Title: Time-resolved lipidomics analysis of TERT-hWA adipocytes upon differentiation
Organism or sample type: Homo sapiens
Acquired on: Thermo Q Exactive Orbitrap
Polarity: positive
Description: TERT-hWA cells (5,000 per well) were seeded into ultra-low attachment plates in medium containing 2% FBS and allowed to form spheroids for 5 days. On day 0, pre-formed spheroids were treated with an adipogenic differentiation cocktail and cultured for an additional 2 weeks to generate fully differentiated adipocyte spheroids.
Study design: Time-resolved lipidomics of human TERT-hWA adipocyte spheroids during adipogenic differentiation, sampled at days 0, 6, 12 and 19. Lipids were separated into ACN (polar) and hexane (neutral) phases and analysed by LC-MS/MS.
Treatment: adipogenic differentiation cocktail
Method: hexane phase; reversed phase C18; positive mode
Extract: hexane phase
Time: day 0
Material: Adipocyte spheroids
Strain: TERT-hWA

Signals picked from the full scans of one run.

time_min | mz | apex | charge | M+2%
5.94 | 340.7936 | 3.2e4 | - | -
5.98 | 519.3608 | 1.6e5 | - | -
5.98 | 546.4079 | 1.2e5 | 1 | -
5.98 | 513.4168 | 8.6e4 | - | -
5.98 | 400.3794 | 5.7e4 | - | -
5.98 | 367.3579 | 5.1e4 | - | -
5.98 | 436.3677 | 5.0e4 | - | -
5.98 | 496.8273 | 3.8e4 | - | -
5.98 | 566.1769 | 3.7e4 | - | -
5.98 | 472.4889 | 3.0e4 | - | -
6.03 | 560.4237 | 2.3e5 | 1 | -
6.03 | 367.2271 | 3.9e4 | - | -
6.07 | 532.3923 | 1.0e5 | - | -
6.07 | 518.3764 | 8.6e4 | - | -
6.07 | 522.3118 | 8.5e4 | - | -
6.07 | 536.8034 | 6.3e4 | - | -
6.07 | 376.3788 | 5.2e4 | - | -
6.07 | 371.1016 | 5.0e4 | - | -
6.12 | 497.2590 | 2.3e5 | 1 | -
6.12 | 478.4105 | 8.2e4 | - | -
6.12 | 955.5712 | 7.6e4 | - | -
6.12 | 385.2354 | 4.1e4 | - | -
6.12 | 292.2123 | 3.3e4 | - | -
6.12 | 504.3220 | 2.9e4 | - | -
6.16 | 253.1427 | 3.3e4 | - | -
6.21 | 730.2461 | 1.3e5 | 1 | 57
6.21 | 364.3578 | 8.0e4 | - | -
6.21 | 332.8403 | 5.2e4 | - | -
6.25 | 392.2599 | 1.7e5 | - | -
6.25 | 990.6685 | 7.4e4 | - | -
6.25 | 381.3732 | 3.5e4 | - | -
6.25 | 434.3847 | 3.5e4 | - | -
6.25 | 742.7627 | 3.0e4 | - | -
6.30 | 962.6360 | 1.5e5 | 1 | -
6.30 | 967.5921 | 1.1e5 | 1 | -
6.34 | 476.3525 | 1.9e5 | - | -
6.34 | 630.8055 | 6.2e4 | - | -
6.39 | 521.2699 | 1.2e5 | - | -
6.39 | 831.5760 | 1.1e5 | 1 | -
6.39 | 482.3249 | 6.1e4 | - | -
6.39 | 622.3903 | 6.1e4 | - | -
6.39 | 687.4819 | 3.6e4 | - | -
6.39 | 385.1841 | 3.4e4 | - | -
6.39 | 322.2955 | 3.1e4 | - | -
6.39 | 374.8395 | 2.9e4 | - | -
6.43 | 268.1548 | 4.1e4 | - | -
6.43 | 337.2351 | 3.1e4 | - | -
6.47 | 373.0699 | 3.7e4 | - | -
6.47 | 508.8577 | 3.5e4 | - | -
6.47 | 334.1865 | 3.5e4 | - | -
6.47 | 253.2163 | 3.2e4 | - | -
6.47 | 252.1817 | 3.1e4 | - | -
6.52 | 324.3266 | 2.0e5 | - | -
6.52 | 596.5104 | 8.4e4 | - | -
6.56 | 345.3369 | 8.4e4 | - | -
6.56 | 390.3947 | 5.6e4 | - | -
6.56 | 388.2550 | 3.5e4 | - | -
6.56 | 268.1758 | 3.2e4 | - | -
6.61 | 369.2430 | 2.1e5 | - | -
6.61 | 576.4188 | 2.1e5 | - | -
6.61 | 276.8788 | 6.3e4 | - | -
6.61 | 258.1705 | 4.1e4 | - | -
6.65 | 399.3477 | 7.7e4 | - | -
6.65 | 476.3735 | 4.1e4 | - | -
6.65 | 260.1497 | 3.2e4 | - | -
6.65 | 332.2436 | 3.2e4 | - | -
6.70 | 606.4168 | 2.3e5 | 1 | -
6.70 | 397.3319 | 1.6e5 | - | -
6.70 | 442.3899 | 1.3e5 | - | -
6.70 | 611.3718 | 1.3e5 | - | -
6.70 | 627.3458 | 1.3e5 | - | -
6.70 | 552.4843 | 1.1e5 | - | -
6.70 | 276.2174 | 3.8e4 | - | -
6.70 | 535.3989 | 3.2e4 | - | -
6.74 | 589.3899 | 1.8e5 | - | -
6.74 | 468.8157 | 6.4e4 | - | -
6.74 | 431.3165 | 4.2e4 | - | -
6.74 | 426.4316 | 4.0e4 | - | -
6.74 | 375.0669 | 3.7e4 | - | -
6.74 | 356.3530 | 3.2e4 | - | -
6.78 | 404.3317 | 1.5e5 | 1 | -
6.78 | 280.2124 | 3.4e4 | - | -
6.78 | 407.3344 | 3.3e4 | - | -
6.83 | 508.4581 | 1.3e5 | - | -
6.83 | 435.3382 | 7.1e4 | - | -
6.83 | 554.7860 | 3.4e4 | - | -
6.83 | 541.4509 | 2.9e4 | - | -
6.87 | 283.1526 | 3.6e4 | - | -
6.87 | 352.1033 | 3.5e4 | - | -
6.87 | 399.1785 | 3.0e4 | - | -
6.87 | 278.2695 | 2.9e4 | - | -
6.92 | 360.3242 | 1.7e5 | - | -
6.92 | 253.1802 | 1.7e5 | - | -
6.92 | 509.3254 | 7.6e4 | - | -
6.92 | 295.2270 | 5.8e4 | - | -
6.92 | 251.1644 | 5.5e4 | - | -
6.92 | 377.3030 | 3.7e4 | - | -
6.92 | 340.9309 | 3.4e4 | - | -
6.92 | 377.3270 | 3.2e4 | - | -
6.92 | 399.2509 | 2.9e4 | - | -
6.96 | 517.3324 | 1.7e5 | - | -
6.96 | 845.5906 | 4.5e4 | - | -
6.96 | 302.2331 | 3.1e4 | - | -
7.01 | 488.3956 | 2.0e5 | 1 | 72
7.01 | 464.4318 | 1.7e5 | 1 | -
7.01 | 595.3768 | 9.9e4 | - | -
7.01 | 341.1577 | 3.8e4 | - | -
7.01 | 429.4050 | 3.3e4 | - | -
7.01 | 276.1811 | 3.1e4 | - | -
7.05 | 516.4269 | 2.0e5 | 1 | -
7.05 | 493.3509 | 1.7e5 | 1 | -
7.05 | 326.3422 | 1.3e5 | - | -
7.05 | 371.1015 | 6.5e4 | - | -
7.05 | 362.2172 | 6.3e4 | - | -
7.05 | 484.8014 | 5.7e4 | - | -
7.05 | 458.4212 | 4.9e4 | - | -
7.05 | 320.2072 | 4.7e4 | - | -
7.05 | 348.2387 | 4.2e4 | - | -
7.05 | 392.2659 | 3.7e4 | - | -
7.05 | 391.3192 | 3.3e4 | - | -
7.05 | 330.3008 | 3.0e4 | - | -
7.09 | 479.3538 | 1.6e5 | 1 | -
7.09 | 580.2290 | 1.5e5 | 1 | -
7.09 | 467.3143 | 1.0e5 | - | -
7.09 | 640.8346 | 6.7e4 | - | -
7.09 | 352.2335 | 4.2e4 | - | -
7.09 | 440.4472 | 4.0e4 | - | -
7.09 | 336.2386 | 3.7e4 | - | -
7.09 | 404.2650 | 3.5e4 | - | -
7.09 | 327.1785 | 3.0e4 | - | -
7.14 | 804.2648 | 8.3e4 | - | -
7.14 | 350.2179 | 5.1e4 | - | -
7.14 | 364.2338 | 4.8e4 | - | -
7.14 | 306.1917 | 4.0e4 | - | -
7.14 | 406.2444 | 3.6e4 | - | -
7.14 | 330.2641 | 3.3e4 | - | -
7.18 | 445.3320 | 1.2e5 | 1 | -
7.18 | 1166.7479 | 7.3e4 | - | -
7.18 | 606.7880 | 4.9e4 | - | -
7.18 | 316.2487 | 3.7e4 | - | -
7.18 | 567.8928 | 3.0e4 | - | -
7.23 | 687.4157 | 1.6e5 | - | -
7.23 | 557.4455 | 3.5e4 | - | -
7.27 | 420.4055 | 1.9e5 | - | -
7.27 | 1159.6856 | 1.3e5 | 1 | -
7.27 | 1138.7572 | 9.9e4 | 1 | -
7.27 | 564.3677 | 6.4e4 | - | -
7.27 | 276.1195 | 4.5e4 | - | -
7.27 | 325.1627 | 3.2e4 | - | -
7.27 | 906.8276 | 3.1e4 | - | -
7.27 | 252.1811 | 2.9e4 | - | -
7.32 | 448.4004 | 7.0e4 | - | -
7.32 | 742.7626 | 3.9e4 | - | -
7.32 | 310.2230 | 3.7e4 | - | -
7.32 | 411.1724 | 3.6e4 | - | -
7.36 | 447.3222 | 9.8e4 | - | -
7.36 | 901.6527 | 5.3e4 | - | -
7.36 | 552.7892 | 4.8e4 | - | -
7.36 | 740.7662 | 3.8e4 | - | -
7.36 | 290.1602 | 3.3e4 | - | -
7.40 | 469.3021 | 8.1e4 | - | -
7.40 | 887.6387 | 5.6e4 | - | -
7.40 | 536.1665 | 5.1e4 | - | -
7.40 | 594.3958 | 4.8e4 | - | -
7.40 | 505.4010 | 4.3e4 | - | -
7.40 | 408.9188 | 3.8e4 | - | -
7.40 | 719.8542 | 3.3e4 | - | -
7.40 | 395.3891 | 3.3e4 | - | -
7.40 | 299.2584 | 3.2e4 | - | -
7.45 | 666.4291 | 1.5e5 | - | -
7.45 | 447.3801 | 1.4e5 | - | -
7.45 | 549.3372 | 7.9e4 | - | -
7.45 | 506.4417 | 4.1e4 | - | -
7.45 | 306.1916 | 4.0e4 | - | -
7.49 | 376.3790 | 1.3e5 | - | -
7.49 | 931.6443 | 1.3e5 | 1 | -
7.49 | 521.4404 | 1.2e5 | - | -
7.49 | 492.3680 | 1.0e5 | - | -
7.49 | 492.4354 | 7.3e4 | - | -
7.49 | 537.3180 | 5.8e4 | - | -
7.49 | 534.4162 | 5.3e4 | - | -
7.49 | 580.4584 | 4.9e4 | - | -
7.49 | 674.7753 | 4.1e4 | - | -
7.54 | 1039.7005 | 2.3e5 | - | -
7.54 | 420.2903 | 2.0e5 | - | -
7.54 | 289.1800 | 8.9e4 | - | -
7.54 | 469.3647 | 8.7e4 | - | -
7.54 | 698.7925 | 6.0e4 | - | -
7.54 | 752.7916 | 5.4e4 | - | -
7.54 | 615.4880 | 4.5e4 | - | -
7.54 | 349.2375 | 4.4e4 | - | -
7.54 | 317.8858 | 3.7e4 | - | -
7.54 | 293.1962 | 3.6e4 | - | -
7.54 | 400.2337 | 3.3e4 | - | -
7.58 | 459.2540 | 1.7e5 | - | -
7.58 | 609.3350 | 1.3e5 | - | -
7.58 | 253.1430 | 3.8e4 | - | -
7.58 | 276.1810 | 3.4e4 | - | -
7.58 | 368.8718 | 3.3e4 | - | -
7.62 | 326.2690 | 3.5e4 | - | -
7.62 | 406.2440 | 3.1e4 | - | -
7.67 | 472.4380 | 2.2e5 | - | -
7.67 | 444.4056 | 2.2e5 | 1 | -
7.67 | 427.3800 | 1.3e5 | - | -
7.67 | 318.2280 | 6.0e4 | - | -
7.67 | 435.3618 | 3.3e4 | - | -
7.67 | 321.2059 | 3.2e4 | - | -
7.71 | 562.8180 | 8.0e4 | - | -
7.71 | 360.2384 | 4.4e4 | - | -
7.71 | 294.2644 | 3.8e4 | - | -
7.71 | 359.8591 | 3.5e4 | - | -
7.71 | 336.2385 | 3.1e4 | - | -
7.71 | 319.2846 | 2.9e4 | - | -
7.76 | 368.8831 | 2.0e5 | - | -
7.76 | 340.3577 | 1.8e5 | - | -
7.76 | 649.4026 | 1.7e5 | - | -
7.76 | 307.1906 | 1.7e5 | - | -
7.76 | 504.8596 | 1.2e5 | - | -
7.76 | 910.7143 | 1.0e5 | - | -
7.76 | 493.3702 | 8.1e4 | - | -
7.76 | 492.3761 | 7.8e4 | - | -
7.76 | 393.2884 | 5.8e4 | - | -
7.76 | 447.3059 | 5.0e4 | - | -
7.76 | 442.3901 | 4.9e4 | - | -
7.76 | 448.3189 | 4.1e4 | - | -
7.76 | 330.1705 | 3.9e4 | - | -
7.76 | 299.2585 | 3.8e4 | - | -
7.76 | 373.0699 | 3.6e4 | - | -
7.80 | 929.6850 | 2.0e5 | 1 | -
7.80 | 436.8710 | 1.5e5 | - | -
7.80 | 572.8475 | 9.4e4 | - | -
7.80 | 893.6854 | 9.3e4 | 1 | -
7.80 | 281.2114 | 3.9e4 | - | -
7.80 | 421.8894 | 3.6e4 | - | -
7.80 | 428.4105 | 3.5e4 | - | -
7.80 | 283.1904 | 3.5e4 | - | -
7.84 | 544.4372 | 1.7e5 | - | -
7.84 | 286.2017 | 3.8e4 | - | -
7.89 | 562.4841 | 7.7e4 | 1 | -
7.89 | 399.3477 | 3.9e4 | - | -
7.89 | 253.2164 | 3.4e4 | - | -
7.89 | 259.2057 | 3.0e4 | - | -
7.93 | 463.3196 | 1.7e5 | 1 | -
7.93 | 873.6229 | 5.2e4 | - | -
7.93 | 390.2495 | 4.1e4 | - | -
7.93 | 364.8109 | 3.4e4 | - | -
7.93 | 307.8573 | 3.0e4 | - | -
7.93 | 252.1811 | 2.9e4 | - | -
7.93 | 369.4292 | 2.9e4 | - | -
7.93 | 496.8274 | 2.9e4 | - | -
7.98 | 496.3799 | 1.2e5 | - | -
7.98 | 352.3578 | 9.7e4 | - | -
7.98 | 448.4365 | 7.6e4 | - | -
7.98 | 468.3477 | 6.7e4 | - | -
7.98 | 483.3821 | 4.2e4 | - | -
7.98 | 344.2073 | 3.2e4 | - | -
8.02 | 506.3677 | 6.1e4 | - | -
8.02 | 272.9452 | 2.8e4 | - | -
8.02 | 431.2396 | 2.6e4 | - | -
8.06 | 461.3064 | 2.0e5 | 1 | -
8.06 | 558.3590 | 1.9e5 | - | -
8.06 | 535.2830 | 1.5e5 | - | -
8.06 | 448.2747 | 8.3e4 | - | -
8.06 | 316.1758 | 3.0e4 | - | -
8.11 | 604.4373 | 8.5e4 | - | -
8.15 | 428.4110 | 3.1e4 | - | -
8.15 | 368.8721 | 3.0e4 | - | -
8.20 | 722.4921 | 2.0e5 | - | -
8.20 | 544.4583 | 2.0e5 | 1 | -
8.20 | 537.3565 | 8.2e4 | - | -
8.24 | 571.3794 | 1.4e5 | - | -
8.24 | 439.8726 | 3.3e4 | - | -
8.24 | 276.1811 | 2.5e4 | - | -
8.29 | 393.3397 | 8.9e4 | - | -
8.29 | 462.1476 | 6.3e4 | - | -
8.29 | 405.3347 | 5.1e4 | - | -
8.29 | 419.3494 | 3.6e4 | - | -
8.29 | 371.1016 | 3.6e4 | - | -
8.29 | 414.3951 | 2.9e4 | - | -
8.29 | 385.8737 | 2.8e4 | - | -
8.33 | 467.3176 | 2.2e5 | 1 | -
8.33 | 490.3935 | 2.1e5 | 1 | -
8.33 | 445.3358 | 4.7e4 | - | -
8.33 | 348.3477 | 3.6e4 | - | -
8.33 | 381.1892 | 2.9e4 | - | -
8.33 | 377.3272 | 2.9e4 | - | -
8.33 | 442.4265 | 2.9e4 | - | -
8.38 | 497.3614 | 2.0e5 | 1 | -
8.38 | 475.3792 | 1.9e5 | 1 | -
8.38 | 654.2481 | 1.4e5 | 1 | 42
8.38 | 483.2921 | 4.4e4 | - | -
8.38 | 253.2163 | 2.8e4 | - | -
8.42 | 742.7630 | 3.3e4 | - | -
8.42 | 489.8771 | 3.1e4 | - | -
8.47 | 585.3589 | 1.0e5 | 1 | -
8.47 | 578.3740 | 5.4e4 | - | -
8.47 | 425.3060 | 4.9e4 | - | -
8.47 | 513.3360 | 4.4e4 | - | -
8.47 | 283.1906 | 3.3e4 | - | -
8.47 | 309.1678 | 2.8e4 | - | -
8.51 | 558.3592 | 1.5e5 | - | -
8.51 | 535.2830 | 1.4e5 | - | -
8.51 | 332.3317 | 5.8e4 | - | -
8.51 | 281.1654 | 3.0e4 | - | -
8.56 | 486.4164 | 2.3e5 | - | -
8.56 | 569.3858 | 2.1e5 | - | -
8.56 | 564.4304 | 1.2e5 | - | -
8.56 | 724.5076 | 9.8e4 | 1 | -
8.56 | 514.4477 | 9.6e4 | - | -
8.56 | 679.4499 | 5.9e4 | - | -
8.56 | 696.4759 | 5.5e4 | - | -
8.56 | 300.2539 | 3.4e4 | - | -
8.65 | 461.3061 | 1.2e5 | 1 | -
8.65 | 548.5259 | 5.3e4 | - | -
8.65 | 424.8980 | 3.1e4 | - | -
8.65 | 316.1759 | 2.7e4 | - | -
8.65 | 332.2437 | 2.6e4 | - | -
8.69 | 766.7794 | 4.3e4 | - | -
8.69 | 326.2543 | 3.0e4 | - | -
8.74 | 722.5288 | 1.3e5 | - | -
8.74 | 677.4707 | 1.2e5 | - | -
8.74 | 404.4106 | 5.7e4 | - | -
8.78 | 506.4007 | 2.1e5 | - | -
8.78 | 325.1997 | 3.2e4 | - | -
8.83 | 519.3844 | 7.9e4 | - | -
8.83 | 259.2057 | 3.2e4 | - | -
8.83 | 480.1588 | 2.7e4 | - | -
8.83 | 429.8445 | 2.6e4 | - | -
8.83 | 625.8503 | 2.6e4 | - | -
8.83 | 463.3784 | 2.5e4 | - | -
8.87 | 688.7639 | 2.8e4 | - | -
8.92 | 609.3956 | 1.6e5 | 1 | -
8.92 | 383.3316 | 8.3e4 | - | -
8.92 | 654.4545 | 6.8e4 | - | -
8.92 | 511.3772 | 5.8e4 | - | -
8.92 | 481.4739 | 5.4e4 | - | -
8.92 | 489.3951 | 4.6e4 | - | -
8.92 | 534.4534 | 4.3e4 | - | -
8.92 | 431.2382 | 3.4e4 | - | -
8.92 | 430.3900 | 3.2e4 | - | -
8.92 | 365.3462 | 2.5e4 | - | -
8.96 | 422.3428 | 2.2e5 | - | -
8.96 | 690.5107 | 8.5e4 | - | -
8.96 | 281.1366 | 2.8e4 | - | -
8.96 | 359.8594 | 2.7e4 | - | -
9.01 | 662.4792 | 1.3e5 | - | -
9.01 | 631.4737 | 8.2e4 | - | -
9.01 | 337.2352 | 4.0e4 | - | -
9.01 | 479.3946 | 2.7e4 | - | -
9.01 | 265.1804 | 2.7e4 | - | -
9.01 | 271.2273 | 2.5e4 | - | -
9.05 | 510.4530 | 6.9e4 | - | -
9.05 | 499.2899 | 4.9e4 | - | -
9.05 | 316.1758 | 3.5e4 | - | -
9.05 | 844.7951 | 3.1e4 | - | -
9.05 | 536.8791 | 2.9e4 | - | -
9.05 | 319.2848 | 2.7e4 | - | -
9.10 | 733.4478 | 1.2e5 | - | -
9.10 | 778.5056 | 9.1e4 | - | -
9.10 | 482.4219 | 8.1e4 | - | -
9.10 | 330.3007 | 2.5e4 | - | -
9.15 | 322.2956 | 3.1e4 | - | -
9.15 | 302.2331 | 3.0e4 | - | -
9.15 | 294.1920 | 2.7e4 | - | -
9.19 | 700.4953 | 9.5e4 | - | -
9.23 | 845.4953 | 1.0e5 | - | -
9.23 | 823.5134 | 9.5e4 | - | -
9.23 | 729.4505 | 7.0e4 | - | -
9.23 | 252.1811 | 3.2e4 | - | -
9.23 | 418.8105 | 3.2e4 | - | -
9.28 | 624.4189 | 1.5e5 | - | -
9.28 | 607.3925 | 1.4e5 | - | -
9.28 | 604.4011 | 1.2e5 | - | -
9.28 | 629.3734 | 1.1e5 | - | -
9.32 | 504.4997 | 5.9e4 | - | -
9.32 | 385.1542 | 4.3e4 | - | -
9.32 | 808.7534 | 3.1e4 | - | -
9.32 | 444.4054 | 3.1e4 | - | -
9.32 | 845.8012 | 3.0e4 | - | -
9.32 | 625.8505 | 2.5e4 | - | -
9.37 | 631.4973 | 2.0e5 | - | -
9.37 | 570.4038 | 1.8e5 | - | -
9.37 | 713.4575 | 1.5e5 | 1 | -
9.37 | 760.6098 | 3.4e4 | - | -
9.41 | 332.9160 | 4.4e4 | - | -
9.41 | 344.2071 | 3.0e4 | - | -
9.41 | 699.7968 | 2.9e4 | - | -
9.46 | 672.4998 | 2.0e5 | - | -
9.46 | 602.4219 | 1.2e5 | - | -
9.46 | 658.4835 | 1.1e5 | - | -
9.46 | 644.4681 | 9.8e4 | - | -
9.46 | 684.8041 | 6.3e4 | - | -
9.46 | 666.6043 | 5.0e4 | - | -
9.46 | 503.4100 | 4.4e4 | - | -
9.46 | 830.8087 | 4.1e4 | - | -
9.46 | 253.2163 | 3.8e4 | - | -
9.46 | 336.2385 | 3.1e4 | - | -
9.46 | 404.2650 | 3.1e4 | - | -
9.46 | 767.7836 | 2.6e4 | - | -
9.50 | 710.4919 | 1.8e5 | 1 | -
